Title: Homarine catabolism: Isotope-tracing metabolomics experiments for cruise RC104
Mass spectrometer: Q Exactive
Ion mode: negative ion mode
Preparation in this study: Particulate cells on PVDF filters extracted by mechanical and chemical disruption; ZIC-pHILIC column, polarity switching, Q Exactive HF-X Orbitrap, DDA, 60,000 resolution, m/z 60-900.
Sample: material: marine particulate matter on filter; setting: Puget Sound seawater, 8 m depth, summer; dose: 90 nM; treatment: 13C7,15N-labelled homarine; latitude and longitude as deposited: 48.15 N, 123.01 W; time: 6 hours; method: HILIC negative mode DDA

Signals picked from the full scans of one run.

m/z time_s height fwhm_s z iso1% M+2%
89.0132 621 1.5e4 10 - - -
165.0773 621 1.5e4 12 - - -
165.0242 621 1.4e4 11 - - -
168.0328 621 1.3e4 12 - - -
252.9414 622 3.7e4 57 - - -
197.9574 622 1.9e4 60 - - -
240.7894 622 1.5e4 10 - - -
114.9006 622 1.5e4 12 - - -
176.8252 622 1.4e4 12 - - -
198.9538 623 6.2e4 62 - - -
346.8911 623 2.8e4 25 - - -
172.9571 623 1.5e4 28 - - -
96.9209 625 9.0e4 30 - - -
108.9007 625 4.9e4 59 - - -
159.0767 625 4.2e4 20 - - -
163.0271 625 4.1e4 14 - - -
61.0362 625 3.2e4 41 - - -
76.9577 625 1.4e4 38 - - -
96.9623 626 3.1e4 11 - - -
96.7228 626 1.4e4 12 - - -
61.0009 627 8.4e4 6 - - -
87.0075 627 4.1e4 52 - - -
93.9594 627 2.3e4 16 - - -
150.8598 627 1.6e4 15 - - -
100.9698 628 4.1e4 14 - - -
348.8881 628 1.6e4 13 - - -
172.8313 628 1.5e4 11 - - -
150.8873 628 1.3e4 11 - - -
116.0028 631 5.3e4 17 - - -
164.0378 631 3.1e4 26 - - -
130.9562 631 2.9e4 28 - - -
96.9532 631 2.5e4 16 - - -
254.9385 631 1.9e4 37 - - -
61.0165 632 3.7e4 19 - - -
61.0008 633 1.1e5 12 - - -
96.9860 633 2.3e4 24 - - -
61.9903 633 2.0e4 17 - - -
249.0550 633 1.9e4 14 - - -
106.9215 633 1.6e4 34 - - -
100.0027 633 1.5e4 28 - - -
